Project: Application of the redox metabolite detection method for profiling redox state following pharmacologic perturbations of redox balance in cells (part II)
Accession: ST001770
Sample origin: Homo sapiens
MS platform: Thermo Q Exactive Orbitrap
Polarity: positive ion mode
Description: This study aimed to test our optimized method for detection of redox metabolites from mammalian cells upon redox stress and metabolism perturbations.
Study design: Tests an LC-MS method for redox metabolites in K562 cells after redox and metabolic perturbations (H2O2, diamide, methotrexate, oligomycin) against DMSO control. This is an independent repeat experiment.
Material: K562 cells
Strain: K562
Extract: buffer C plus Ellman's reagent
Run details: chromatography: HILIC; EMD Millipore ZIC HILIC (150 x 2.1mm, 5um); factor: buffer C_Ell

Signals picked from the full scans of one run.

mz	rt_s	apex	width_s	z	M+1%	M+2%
475.381	14	4.7e4	15	-	-	-
371.162	19	4.9e4	46	-	-	-
306.300	19	4.9e4	18	-	-	-
376.059	20	5.3e4	38	-	-	-
161.107	22	4.5e4	69	-	-	-
150.128	23	5.7e4	39	-	-	-
337.295	23	4.6e4	48	-	-	-
74.094	25	5.2e5	24	-	-	-
149.013	25	5.6e4	50	-	-	-
74.090	26	1.2e5	9	-	-	-
478.388	26	6.2e4	26	-	-	-
172.133	26	6.2e4	72	-	-	-
194.140	26	5.4e4	24	-	-	-
126.091	26	4.7e4	51	-	-	-
75.102	29	1.1e5	50	-	-	-
162.929	29	5.0e4	20	-	-	-
214.099	31	5.7e4	40	-	-	-
213.159	31	4.9e4	32	-	-	-
396.848	34	4.8e4	17	-	-	-
466.409	34	4.6e4	18	-	-	-
220.133	35	5.3e4	84	-	-	-
144.927	37	6.1e5	35	-	-	-
200.164	37	6.0e4	44	-	-	-
202.921	37	4.9e4	38	-	-	-
663.452	37	4.7e4	17	-	-	-
256.263	38	4.9e4	31	-	-	-
422.383	40	4.9e4	12	-	-	-
214.253	40	4.8e4	56	-	-	-
546.399	41	5.9e4	73	-	-	-
197.153	41	4.9e4	53	-	-	-
380.874	41	4.6e4	29	-	-	-
710.590	43	4.9e4	32	-	-	-
289.273	43	4.6e4	37	-	-	-
74.089	44	1.2e5	8	-	-	-
113.107	49	8.4e5	8	-	-	-
340.284	49	5.7e4	18	-	-	-
146.980	50	1.7e5	90	-	-	-
403.305	50	5.0e4	50	-	-	-
663.452	50	4.7e4	17	-	-	-
319.054	52	5.5e4	20	-	-	-
400.305	52	4.9e4	30	-	-	-
112.112	52	4.7e4	52	-	-	-
589.504	52	4.5e4	25	-	-	-
144.982	53	3.6e5	93	-	-	-
157.170	53	6.0e4	73	-	-	-
113.107	55	8.5e5	21	-	-	-
492.453	55	5.4e4	27	-	-	-
416.373	56	4.7e4	15	-	-	-
144.175	58	5.0e4	19	-	-	-
107.967	58	4.9e4	21	-	-	-
269.866	58	4.8e4	24	-	-	-
210.181	59	1.6e5	18	-	-	-
235.180	59	4.6e4	26	-	-	-
162.907	62	1.7e5	37	-	-	-
74.103	62	7.1e4	19	-	-	-
195.185	62	5.6e4	29	-	-	-
123.040	62	5.0e4	64	-	-	-
262.180	62	4.9e4	39	-	-	-
247.884	64	8.2e4	12	-	-	-
240.855	64	6.7e4	36	-	-	-
284.813	64	5.5e4	13	-	-	-
74.079	66	1.6e5	33	-	-	-
290.853	68	8.1e4	39	-	-	-
200.863	68	6.5e4	40	-	-	-
74.094	73	4.0e5	9	-	-	-
184.889	73	2.7e5	39	-	-	-
394.352	73	7.0e4	28	-	-	-
198.112	75	4.7e4	28	-	-	-
300.264	75	4.5e4	13	-	-	-
403.304	75	4.5e4	11	-	-	-
74.080	77	1.0e5	9	-	-	-
74.089	77	6.9e4	26	-	-	-
290.884	77	6.0e4	26	-	-	-
561.473	77	5.1e4	22	-	-	-
477.397	77	4.8e4	42	-	-	-
358.200	79	6.1e4	24	-	-	-
342.300	79	5.3e4	17	-	-	-
224.881	81	1.3e5	39	-	-	-
102.091	83	5.2e4	24	-	-	-
167.106	83	4.8e4	9	-	-	-
340.881	86	5.2e4	17	-	-	-
214.099	86	5.1e4	11	-	-	-
460.418	88	5.3e4	20	-	-	-
212.106	88	5.1e4	13	-	-	-
123.040	88	4.8e4	13	-	-	-
142.086	90	4.6e4	11	-	-	-
237.196	92	7.0e5	50	-	-	-
627.533	97	7.5e5	9	-	-	-
385.273	97	6.9e5	9	-	-	-
702.537	99	8.9e5	64	-	-	-
538.519	99	8.3e5	15	-	-	-
858.595	99	8.2e5	15	-	-	-
758.219	99	7.4e5	11	-	-	-
700.525	99	6.8e5	23	-	-	-
612.180	99	5.4e5	9	-	-	-
738.503	99	5.3e5	11	-	-	-
89.616	99	5.2e5	11	-	-	-
820.582	99	4.6e5	19	-	-	-
740.554	99	4.2e5	17	-	-	-
89.953	99	3.8e5	11	-	-	-
764.555	101	9.9e5	13	-	-	-
742.535	101	9.2e5	19	1	55	-
770.564	101	8.8e5	19	-	-	-
125.000	101	8.4e5	17	-	-	-
692.520	101	8.2e5	19	-	-	-
89.842	101	7.6e5	15	-	-	-
82.955	101	7.3e5	23	-	-	-
761.513	101	7.0e5	11	-	-	-
86.951	101	6.8e5	15	-	-	-
89.618	101	6.6e5	11	-	-	-
87.175	101	6.5e5	15	-	-	-
796.580	101	6.3e5	17	-	-	-
364.341	101	6.2e5	11	-	-	-
86.950	101	6.0e5	15	-	-	-
489.356	101	5.7e5	13	-	-	-
89.840	101	5.3e5	17	-	-	-
87.621	101	5.1e5	19	-	-	-
190.145	101	4.9e5	19	-	-	-
87.174	101	4.9e5	15	-	-	-
82.730	101	3.9e5	19	-	-	-
83.066	101	3.8e5	19	-	-	-
92.507	101	3.7e5	13	-	-	-
92.731	101	3.7e5	15	-	-	-
754.568	101	3.7e5	15	-	-	-
81.170	101	3.7e5	13	-	-	-
87.062	101	3.6e5	17	-	-	-
79.839	101	3.5e5	21	-	-	-
78.614	101	3.3e5	19	-	-	-
468.388	101	3.2e5	11	-	-	-
81.616	101	3.2e5	19	-	-	-
78.278	101	3.1e5	13	-	-	-
91.771	101	2.3e5	9	-	-	-
78.502	103	8.1e5	19	-	-	-
82.953	103	5.6e5	13	-	-	-
674.509	103	5.5e5	21	-	-	-
408.367	103	5.0e5	11	-	-	-
79.840	103	4.4e5	9	-	-	-
82.951	103	3.8e5	13	-	-	-
87.287	103	3.7e5	8	-	-	-
87.286	103	3.7e5	15	-	-	-
83.065	103	2.9e5	11	-	-	-
75.388	103	1.9e5	11	-	-	-
85.841	103	1.9e5	9	-	-	-
82.842	103	1.9e5	11	-	-	-
730.570	105	6.2e5	21	-	-	-
753.558	105	5.4e5	19	-	-	-
864.640	105	5.1e5	13	-	-	-
650.437	105	4.3e5	11	-	-	-
81.617	105	3.4e5	28	-	-	-
78.286	105	3.3e5	23	-	-	-
78.285	105	3.0e5	19	-	-	-
678.537	105	2.9e5	8	-	-	-
721.554	107	9.9e5	19	1	30	-
84.730	107	9.3e5	21	-	-	-
729.589	107	9.0e5	19	-	-	-
87.623	107	8.6e5	17	-	-	-
332.206	107	8.5e5	11	-	-	-
316.320	107	7.0e5	15	-	-	-
78.173	107	6.5e5	19	-	-	-
728.556	107	6.4e5	41	-	-	-
680.511	107	5.6e5	17	-	-	-
81.618	107	5.5e5	26	-	-	-
78.615	107	4.7e5	17	-	-	-
87.735	107	4.3e5	23	-	-	-
87.733	107	3.7e5	19	-	-	-
802.625	107	3.3e5	11	-	-	-
822.597	107	3.3e5	8	-	-	-
287.148	107	2.8e5	8	-	-	-
81.729	107	2.7e5	11	-	-	-
81.728	107	2.5e5	11	-	-	-
80.064	107	2.0e5	11	-	-	-
786.657	109	9.5e5	8	-	-	-
550.386	109	9.1e5	11	-	-	-
78.174	109	7.6e5	21	-	-	-
502.039	109	6.6e5	11	-	-	-
409.178	109	6.4e5	8	-	-	-
459.993	109	5.6e5	8	-	-	-
749.583	109	5.3e5	19	-	-	-
360.180	109	5.2e5	8	-	-	-
798.633	109	5.1e5	13	-	-	-
342.299	109	4.6e5	11	-	-	-
524.297	109	3.8e5	8	-	-	-
585.269	111	9.2e5	15	-	-	-
549.976	111	6.5e5	8	-	-	-
570.354	111	6.4e5	13	-	-	-
466.328	111	6.3e5	17	-	-	-
456.052	111	5.7e5	11	-	-	-
520.336	111	5.7e5	21	-	-	-
568.338	111	5.6e5	8	-	-	-
237.195	111	5.0e5	58	-	-	-
843.662	111	4.5e5	11	-	-	-
249.184	111	4.3e5	127	-	-	-
434.338	111	3.2e5	13	-	-	-
771.570	111	2.5e5	8	-	-	-
158.154	111	2.5e5	11	-	-	-
480.308	114	9.4e5	17	1	37	-
508.375	114	8.2e5	17	-	-	-
480.344	114	7.2e5	19	-	-	-
544.339	114	6.3e5	19	-	-	-
330.336	114	6.3e5	23	-	-	-
